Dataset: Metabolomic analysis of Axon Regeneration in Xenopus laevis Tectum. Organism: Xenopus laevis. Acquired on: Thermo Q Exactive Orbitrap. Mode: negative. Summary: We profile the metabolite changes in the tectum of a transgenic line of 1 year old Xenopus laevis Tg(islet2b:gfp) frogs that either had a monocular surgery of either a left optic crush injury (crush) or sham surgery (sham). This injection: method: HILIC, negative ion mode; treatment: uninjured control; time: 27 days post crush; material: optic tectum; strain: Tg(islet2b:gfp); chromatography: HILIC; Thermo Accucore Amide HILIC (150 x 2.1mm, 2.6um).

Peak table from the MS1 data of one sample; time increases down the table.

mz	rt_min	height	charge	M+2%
227.794	2.51	3.7e4	-	-
170.870	2.51	3.1e4	-	-
189.858	2.51	3.1e4	-	-
189.931	2.51	2.8e4	-	-
128.959	2.51	2.6e4	-	-
230.766	2.51	2.6e4	-	-
421.227	2.51	2.5e4	1	-
172.867	2.51	1.9e4	-	-
234.762	2.51	1.8e4	-	-
178.815	2.51	1.4e4	-	-
248.961	2.51	1.4e4	-	-
179.902	2.51	1.2e4	-	-
235.926	2.51	1.2e4	-	-
148.007	2.51	1.2e4	-	-
192.928	2.51	9.1e3	-	-
152.925	2.51	8.9e3	-	-
258.916	2.51	8.7e3	-	-
316.948	2.51	8.1e3	-	-
196.947	2.51	7.4e3	-	-
248.887	2.51	5.8e3	-	-
229.791	2.51	4.8e3	-	-
181.899	2.51	2.6e3	-	-
180.899	2.52	4.3e4	-	-
232.764	2.52	2.6e4	-	-
312.732	2.52	2.5e4	-	-
314.729	2.52	1.8e4	-	-
310.734	2.52	1.4e4	-	-
231.932	2.52	1.2e4	-	-
316.727	2.52	9.6e3	-	-
126.880	2.52	7.7e3	-	-
116.927	2.52	6.8e3	-	-
207.918	2.52	6.1e3	-	-
160.867	2.54	5.2e3	-	-
134.894	2.56	7.1e3	-	-
113.988	2.61	4.0e4	-	-
144.922	2.61	9.3e3	-	-
150.889	2.61	7.3e3	-	-
136.891	2.61	5.6e3	-	-
152.886	2.61	2.7e3	-	-
107.993	2.63	2.6e4	-	-
188.897	2.63	2.3e3	-	-
344.979	2.65	4.3e4	-	-
194.988	2.65	4.2e4	-	-
294.983	2.65	2.3e4	-	-
208.988	2.65	1.7e4	-	-
180.989	2.65	1.4e4	-	-
118.991	2.65	9.8e3	-	-
130.992	2.65	4.1e3	-	-
190.997	2.65	3.8e3	-	-
125.899	2.66	4.1e4	-	-
227.794	2.66	4.0e4	-	-
125.898	2.66	3.2e4	-	-
418.081	2.66	2.7e4	1	-
196.811	2.66	2.6e4	-	-
146.938	2.66	2.4e4	-	-
262.976	2.66	2.1e4	-	-
105.959	2.66	1.8e4	-	-
436.072	2.66	1.3e4	-	-
339.234	2.66	1.3e4	-	-
172.110	2.66	1.2e4	-	-
246.805	2.66	1.2e4	-	-
180.878	2.66	1.2e4	-	-
258.916	2.66	9.7e3	-	-
518.075	2.66	9.4e3	-	-
146.891	2.66	9.3e3	-	-
84.008	2.66	8.4e3	-	-
75.008	2.66	7.0e3	-	-
159.869	2.68	5.2e4	-	-
164.004	2.68	4.0e4	-	-
172.081	2.68	2.6e4	-	-
102.956	2.68	2.5e4	-	-
118.014	2.68	2.3e4	-	-
144.894	2.68	2.2e4	-	-
98.906	2.68	1.6e4	-	-
105.018	2.68	1.5e4	-	-
108.935	2.68	9.1e3	-	-
191.855	2.68	8.7e3	-	-
248.887	2.68	7.1e3	-	-
154.923	2.68	6.4e3	-	-
594.323	2.70	5.3e4	1	-
128.959	2.70	4.8e4	-	-
168.989	2.70	4.7e4	-	-
441.682	2.70	2.4e4	-	-
258.985	2.70	1.8e4	-	-
220.814	2.70	1.8e4	-	-
265.148	2.70	1.6e4	-	-
437.688	2.70	1.1e4	-	-
368.084	2.70	1.1e4	-	-
159.994	2.70	1.0e4	-	-
484.265	2.70	1.0e4	-	-
312.973	2.70	9.7e3	-	-
88.003	2.70	6.7e3	-	-
512.296	2.70	5.9e3	-	-
789.448	2.70	5.8e3	-	-
195.805	2.70	5.5e3	-	-
222.811	2.70	5.3e3	-	-
230.986	2.70	4.5e3	-	-
112.972	2.70	3.1e3	-	-
180.899	2.72	5.3e4	-	-
178.815	2.72	5.2e4	-	-
